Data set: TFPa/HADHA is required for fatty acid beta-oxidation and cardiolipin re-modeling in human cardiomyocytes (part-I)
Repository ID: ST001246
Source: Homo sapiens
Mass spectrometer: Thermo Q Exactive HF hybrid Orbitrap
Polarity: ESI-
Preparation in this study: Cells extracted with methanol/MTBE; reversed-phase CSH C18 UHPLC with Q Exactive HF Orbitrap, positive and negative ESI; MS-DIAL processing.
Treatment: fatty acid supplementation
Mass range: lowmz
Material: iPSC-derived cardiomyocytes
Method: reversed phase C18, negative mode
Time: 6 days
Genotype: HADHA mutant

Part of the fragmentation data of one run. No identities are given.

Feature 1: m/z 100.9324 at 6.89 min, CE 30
| m/z | rel. int. |
|---|---|
| 100.9324 | 999 |
| 85.8633 | 5 |

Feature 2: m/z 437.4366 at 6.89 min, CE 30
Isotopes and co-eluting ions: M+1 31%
| m/z | rel. int. |
|---|---|
| 437.4365 | 999 |
| 109.3563 | 10 |
| 304.2480 | 6 |

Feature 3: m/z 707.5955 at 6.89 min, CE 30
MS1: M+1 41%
| m/z | rel. int. |
|---|---|
| 647.5273 | 999 |
| 629.5249 | 929 |
| 451.4241 | 812 |
| 333.1097 | 804 |
| 516.2123 | 721 |

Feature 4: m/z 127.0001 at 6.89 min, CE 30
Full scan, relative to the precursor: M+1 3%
| m/z | rel. int. |
|---|---|
| 70.2438 | 999 |

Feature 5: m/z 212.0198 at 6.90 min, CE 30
| m/z | rel. int. |
|---|---|
| 148.1122 | 999 |
| 146.0965 | 430 |
| 141.0004 | 269 |
| 92.0493 | 260 |
| 136.0427 | 220 |
| 156.0116 | 201 |

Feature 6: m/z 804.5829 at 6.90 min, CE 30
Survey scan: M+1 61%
| m/z | rel. int. |
|---|---|
| 115.9195 | 999 |
| 158.9746 | 505 |
| 100.9323 | 275 |

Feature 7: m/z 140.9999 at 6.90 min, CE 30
| m/z | rel. int. |
|---|---|
| 131.3564 | 999 |
| 104.5995 | 910 |

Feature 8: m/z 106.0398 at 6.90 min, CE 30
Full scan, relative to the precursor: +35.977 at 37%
| m/z | rel. int. |
|---|---|
| 106.0399 | 999 |
| 85.0429 | 27 |
| 74.9813 | 25 |
| 90.9942 | 25 |
| 82.0077 | 23 |
| 86.8689 | 22 |
| 97.8788 | 21 |

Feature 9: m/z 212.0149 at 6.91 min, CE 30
| m/z | rel. int. |
|---|---|
| 148.1121 | 999 |
| 146.0965 | 389 |
| 92.0494 | 289 |
| 141.0004 | 286 |
| 136.0425 | 213 |
| 156.0115 | 194 |
| 212.0119 | 57 |

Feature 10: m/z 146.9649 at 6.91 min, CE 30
| m/z | rel. int. |
|---|---|
| 133.6623 | 999 |
| 108.8488 | 756 |

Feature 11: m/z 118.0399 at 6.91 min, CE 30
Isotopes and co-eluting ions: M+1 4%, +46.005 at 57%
| m/z | rel. int. |
|---|---|
| 118.0397 | 999 |
| 91.0288 | 670 |
| 100.9245 | 397 |
| 112.9971 | 105 |
| 110.0190 | 99 |

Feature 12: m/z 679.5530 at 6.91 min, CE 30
| m/z | rel. int. |
|---|---|
| 619.5901 | 999 |
| 365.3622 | 198 |
| 364.3563 | 132 |
| 108.1204 | 98 |
| 118.9545 | 91 |
| 113.0991 | 86 |
